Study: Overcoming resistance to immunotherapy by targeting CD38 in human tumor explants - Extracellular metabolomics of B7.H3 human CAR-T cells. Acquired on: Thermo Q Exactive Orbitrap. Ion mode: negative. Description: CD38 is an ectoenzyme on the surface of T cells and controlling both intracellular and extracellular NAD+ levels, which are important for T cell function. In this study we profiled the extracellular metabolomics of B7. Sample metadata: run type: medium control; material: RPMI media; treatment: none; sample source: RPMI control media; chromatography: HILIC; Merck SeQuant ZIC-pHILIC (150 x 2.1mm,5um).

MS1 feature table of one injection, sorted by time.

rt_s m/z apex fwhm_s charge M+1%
1065 972.684 1.2e6 18 - -
1065 923.362 1.1e6 16 - -
1065 984.175 1.1e6 18 2 72
1065 79.864 1.1e6 23 - -
1065 76.198 8.8e5 21 - -
1065 82.087 7.8e5 23 - -
1065 186.972 6.7e5 24 - -
1065 82.085 6.2e5 22 - -
1065 674.799 5.7e5 13 - -
1065 87.972 5.2e5 24 - -
1065 72.534 2.6e5 5 - -
1066 754.419 1.9e6 20 - -
1066 400.840 1.8e6 29 - -
1066 951.191 1.8e6 11 2 68
1066 692.784 1.6e6 25 - -
1066 311.930 1.6e6 16 - -
1066 825.395 1.6e6 17 - -
1066 873.715 1.5e6 17 - -
1066 389.877 1.5e6 25 - -
1066 277.924 1.5e6 23 - -
1066 378.886 1.4e6 26 - -
1066 171.960 1.1e6 24 - -
1066 697.107 1.1e6 20 - -
1066 384.875 1.0e6 17 - -
1066 343.896 9.1e5 18 - -
1066 73.977 8.8e5 23 - -
1066 880.715 8.6e5 17 - -
1066 242.944 7.1e5 12 - -
1066 93.861 5.5e5 16 - -
1066 139.994 4.9e5 22 - -
1066 93.859 4.9e5 21 - -
1066 97.525 4.3e5 17 - -
1066 99.746 3.4e5 18 - -
1067 878.212 2.7e6 20 - -
1067 270.928 2.1e6 30 - -
1067 508.834 2.0e6 26 - -
1067 156.955 1.9e6 15 - -
1067 315.401 1.3e6 18 - -
1067 782.079 9.7e5 22 - -
1067 167.960 9.7e5 21 - -
1067 402.883 9.6e5 31 - -
1067 888.044 8.1e5 21 - -
1067 200.944 4.1e5 8 - -
1067 99.748 3.7e5 15 - -
1069 162.965 1.3e6 33 - -
1069 376.906 1.1e6 23 - -
1069 356.904 1.1e6 29 - -
1069 719.430 1.1e6 20 - -
1069 100.219 5.7e5 25 - -
1069 206.966 3.8e5 7 - -
1070 931.193 2.1e6 18 - -
1070 134.973 2.1e6 32 - -
1070 303.908 1.5e6 23 - -
1070 313.917 1.4e6 26 - -
1070 874.050 1.3e6 18 - -
1070 774.752 9.1e5 24 - -
1070 527.829 8.4e5 15 - -
1070 254.928 7.2e5 32 - -
1070 207.953 7.2e5 23 - -
1070 769.773 6.1e5 8 - -
1070 91.739 4.1e5 20 - -
1070 417.861 3.9e5 14 - -
1071 878.712 2.1e6 20 - -
1071 296.918 1.7e6 32 - -
1071 860.718 1.6e6 16 - -
1071 767.750 1.6e6 23 - -
1071 895.704 1.5e6 22 - -
1071 855.728 1.4e6 23 - -
1071 919.700 1.1e6 18 - -
1071 315.901 6.1e5 9 - -
1071 704.107 5.4e5 7 - -
1071 228.839 4.1e5 14 - -
1072 898.708 1.7e6 11 - -
1072 270.942 1.2e6 31 - -
1072 886.727 1.0e6 16 - -
1072 830.738 9.3e5 7 - -
1072 124.971 7.1e5 33 - -
1072 349.389 6.2e5 22 - -
1073 162.953 2.1e6 20 - -
1073 162.904 5.3e5 32 - -
1073 306.921 3.2e5 11 - -
1075 162.954 1.6e6 13 - -
1075 82.975 8.4e5 17 - -
1075 830.052 6.2e5 6 - -
1075 168.973 3.4e5 26 - -
1077 938.678 1.1e6 9 - -
1077 865.374 8.0e5 6 - -
1077 808.061 7.9e5 6 - -
1077 991.660 5.2e5 8 - -
1077 609.793 5.1e5 10 - -
1077 200.957 3.2e5 21 - -
1077 83.014 3.0e5 8 - -
1078 799.728 1.8e6 8 1 32
1078 832.713 1.4e6 8 - -
1078 188.956 1.3e6 34 - -
1078 852.713 1.3e6 7 - -
1078 794.731 7.8e5 9 - -
1078 674.269 7.0e5 5 2 93
1078 958.678 6.2e5 13 - -
1078 759.410 5.4e5 8 - -
1078 900.697 4.7e5 8 - -
1078 372.893 3.9e5 14 - -
1078 163.016 3.5e5 10 - -
1079 779.733 2.6e6 7 1 18
1079 746.745 2.5e6 9 1 26
1079 885.697 1.0e6 11 - -
1079 905.692 8.9e5 8 - -
1079 662.775 8.1e5 8 - -
1079 641.282 7.4e5 9 2 66
1079 621.286 6.6e5 7 - -
1079 747.248 6.3e5 6 2 105
1079 727.251 6.2e5 7 2 82
1079 737.419 6.1e5 5 - -
1079 694.265 5.7e5 8 2 122
1079 768.741 4.8e5 6 - -
1079 568.303 3.8e5 6 - -
1079 150.962 2.9e5 6 - -
1080 946.667 2.9e6 8 - -
1080 461.836 2.1e6 7 - -
1080 587.797 2.1e6 8 - -
1080 681.754 1.9e6 7 1 30
1080 648.767 1.8e6 7 1 14
1080 409.356 1.5e6 6 - -
1080 701.750 1.5e6 7 - -
1080 500.824 1.5e6 11 - -
1080 668.764 1.5e6 10 - -
1080 356.374 1.3e6 6 - -
1080 342.883 1.3e6 13 - -
1080 787.719 1.2e6 5 - -
1080 458.832 1.1e6 11 - -
1080 124.040 1.0e6 71 - -
1080 376.370 8.8e5 7 - -
1080 534.814 8.3e5 7 - -
1080 924.682 8.0e5 7 - -
1080 807.717 6.7e5 7 - -
1080 913.679 5.9e5 6 - -
1080 564.798 5.2e5 9 - -
1080 880.694 5.0e5 9 - -
1080 800.230 4.9e5 7 2 120
1080 514.818 4.8e5 6 - -
1080 394.860 4.6e5 9 - -
1080 818.718 4.3e5 5 - -
1080 860.700 4.3e5 5 - -
1080 554.812 3.5e5 8 - -
1080 122.962 3.4e5 9 - -
1080 708.757 3.2e5 6 - -
1081 469.823 1.6e6 9 - -
1081 754.734 1.2e6 6 1 22
1081 575.788 1.1e6 10 1 30
1081 893.685 6.6e5 6 - -
1081 670.761 5.0e5 9 - -
1081 606.788 4.6e5 8 - -
1081 774.729 4.5e5 8 - -
1081 948.669 4.2e5 8 - -
1081 858.676 3.5e5 6 - -
1082 232.924 5.9e5 23 - -
1082 762.722 5.6e5 7 - -
1083 750.712 2.1e6 9 1 20
1083 636.759 1.4e6 6 1 25
1083 962.641 1.3e6 8 1 21
1083 689.742 1.3e6 8 1 23
1083 595.784 1.2e6 8 1 21
1083 603.771 9.7e5 8 - -
1083 742.723 7.0e5 8 - -
1083 709.737 7.0e5 8 - -
1083 563.801 5.6e5 9 - -
1083 795.707 4.9e5 5 - -
1083 272.900 4.8e5 13 - -
1083 384.357 4.5e5 6 - -
1083 312.893 2.8e5 13 - -
1083 896.667 2.7e5 7 - -
1085 288.895 2.1e6 12 - -
1085 856.677 2.0e6 8 - -
1085 328.888 1.5e6 10 - -
1085 766.686 1.4e6 8 - -
1085 872.650 1.3e6 6 - -
1085 477.810 1.3e6 9 - -
1085 684.739 1.1e6 7 - -
1085 697.729 1.1e6 6 - -
1085 583.775 1.0e6 6 - -
1085 591.762 9.5e5 7 - -
1085 302.890 8.5e5 14 - -
1085 978.614 8.1e5 7 - -
1085 656.754 7.7e5 8 - -
1085 417.343 7.1e5 8 - -
1085 364.361 5.8e5 7 - -
1085 758.699 5.7e5 5 - -
1085 425.330 5.3e5 6 - -
1085 725.710 5.2e5 6 - -
1085 717.725 5.1e5 9 - -
1085 622.764 4.9e5 7 - -
1085 665.743 4.9e5 7 - -
1085 705.715 4.9e5 7 - -
1085 874.650 4.6e5 6 - -
1085 550.787 3.9e5 9 - -
1085 558.776 3.5e5 6 - -
1085 803.693 3.3e5 6 - -
1085 890.624 3.0e5 8 - -
1085 806.678 2.8e5 6 - -
1085 372.878 2.7e5 9 - -
1086 371.846 2.1e6 8 1 22
1086 222.923 1.5e6 16 - -
1086 391.843 1.4e6 7 1 31
1086 516.797 1.3e6 9 - -
1086 485.797 1.0e6 8 1 37
1086 611.760 9.6e5 5 1 34
1086 540.777 9.1e5 8 - -
1086 344.862 7.4e5 14 - -
1086 652.732 7.1e5 6 1 57
1086 599.749 6.7e5 8 - -
1086 580.771 6.4e5 8 - -
1086 700.713 6.1e5 9 - -
1086 664.741 5.4e5 7 - -
1086 619.747 4.9e5 7 - -
1086 686.738 4.5e5 8 - -
1086 672.727 4.5e5 6 1 60
1086 904.597 4.3e5 9 - -
1086 206.928 3.5e5 13 - -
1086 994.588 3.2e5 7 - -
1086 680.717 2.8e5 7 - -
1086 702.711 2.7e5 7 - -
1086 744.702 2.6e5 6 - -
1087 156.952 2.8e6 18 - -
1087 660.719 2.1e6 8 1 16
1087 594.746 1.9e6 8 - -
1087 888.623 8.9e5 7 - -
1087 399.830 5.4e5 8 - -
1087 716.687 5.4e5 8 - -
1087 410.834 4.8e5 10 - -
1087 627.734 3.5e5 6 - -
1087 378.865 2.9e5 9 - -
1087 628.733 2.8e5 7 - -
1087 733.699 2.6e5 7 - -
1088 676.695 1.1e6 10 1 18
1088 379.833 1.1e6 6 1 28
1088 610.722 9.8e5 10 - -
1088 161.957 8.6e5 15 - -
1088 782.659 8.4e5 9 1 24
1088 493.784 7.6e5 7 1 45
1088 218.926 5.9e5 13 - -
1088 798.633 4.9e5 10 - -
1088 596.745 4.1e5 8 - -
1088 501.771 4.0e5 10 - -
1088 638.738 3.5e5 9 - -
1088 713.702 3.5e5 8 - -
1088 202.940 3.4e5 18 - -
1088 286.896 3.0e5 13 - -
1088 502.770 2.7e5 7 - -
1089 504.755 2.0e6 14 1 6
1089 570.728 2.0e6 13 - -
1089 304.869 1.5e6 14 - -
1089 440.802 1.2e6 10 1 34
1089 532.771 1.2e6 10 - -
1089 668.706 5.1e5 8 - -
1089 343.828 3.9e5 14 - -
1089 615.724 3.2e5 12 - -
1089 612.720 3.1e5 10 - -
1089 388.852 2.8e5 13 - -
1089 400.829 2.5e5 9 - -
1090 300.872 1.3e6 10 - -
1090 548.745 8.0e5 13 - -
1090 196.906 7.4e5 14 - -
1090 171.012 6.6e5 6 - -
1090 426.808 5.1e5 13 - -
1090 282.887 4.4e5 14 - -
1090 238.897 4.1e5 16 - -
1090 316.846 3.6e5 14 - -
1090 204.929 3.5e5 10 - -
1090 654.711 3.1e5 9 - -
1092 344.823 1.9e6 14 - -
1092 404.826 4.1e5 14 - -
1092 814.606 3.6e5 13 - -
1092 387.820 2.9e5 9 - -
1092 920.571 2.7e5 10 - -
1093 586.702 8.7e5 13 - -
1093 520.729 7.1e5 12 - -
1093 113.035 5.9e5 5 - -
1093 261.883 5.8e5 14 - -
1093 692.668 5.8e5 13 1 20
1093 96.009 5.7e5 7 - -
1093 109.040 5.3e5 6 - -
1093 572.726 5.0e5 13 - -
1093 506.753 5.0e5 14 - -
1093 111.020 4.7e5 5 - -
1093 74.025 4.6e5 7 - -
1093 626.695 3.4e5 13 - -
1093 114.019 3.4e5 6 - -
1093 140.965 3.2e5 5 - -
1093 360.836 3.2e5 13 - -
1093 550.743 2.9e5 9 - -
1093 588.700 2.9e5 14 - -
1093 262.903 2.8e5 12 - -
1093 137.035 2.8e5 7 - -
1093 173.104 2.8e5 5 - -
1093 522.727 2.6e5 14 - -
1093 623.712 2.6e5 7 - -
1094 398.792 2.9e6 13 1 4
1094 72.970 2.3e6 14 - -
1094 480.737 1.2e6 13 - -
1094 360.797 7.9e5 13 - -
1094 414.766 7.4e5 10 - -
1094 156.913 2.7e5 13 - -
1095 358.799 2.8e6 12 - -
1095 320.843 1.1e6 14 - -
1095 141.973 8.5e5 20 - -
1095 200.903 6.6e5 17 - -
1095 564.720 4.9e5 14 - -
1095 602.676 3.3e5 16 - -
1095 416.763 2.7e5 12 - -
1095 260.905 2.7e5 16 - -
1096 154.915 1.5e6 19 - -
1096 482.735 4.6e5 12 - -
1096 442.781 4.2e5 15 - -
1096 322.841 2.7e5 14 - -
1097 292.827 1.2e6 12 - -
1097 216.915 7.7e5 16 - -
1097 162.947 5.9e5 20 - -
1097 97.984 5.7e5 20 - -
1097 336.817 5.6e5 12 - -
1097 119.001 5.2e5 20 - -
1097 294.825 3.4e5 10 - -
1097 420.800 3.1e5 12 - -
1097 210.881 3.0e5 12 - -
1098 374.773 3.8e5 9 - -
1098 496.711 2.6e5 14 - -
1101 96.969 1.8e6 5 - -
1101 89.024 1.5e6 44 - -
1107 334.896 1.4e6 5 - -
1107 294.903 1.4e6 5 - -
1107 400.868 1.1e6 9 - -
1107 312.914 5.6e5 8 - -
1107 83.025 5.4e5 7 - -
1113 156.908 4.7e5 55 1 20
1120 416.842 7.9e5 26 1 5
1120 456.834 3.6e5 22 - -
1121 83.025 6.0e5 7 - -
1121 99.020 2.9e5 5 - -
1121 96.009 2.9e5 5 - -
1121 72.993 2.7e5 8 - -
1121 100.004 2.5e5 5 - -
1125 89.024 1.2e6 16 - -
1135 334.896 6.5e5 54 - -
1137 94.993 8.7e5 13 - -
1138 89.024 1.3e6 12 - -
1150 94.993 9.5e5 5 - -
1152 124.040 8.0e5 13 - -
1168 124.040 8.0e5 39 - -
1168 130.087 7.3e5 28 - -
1169 400.868 5.6e5 5 - -
1186 130.087 7.2e5 7 - -
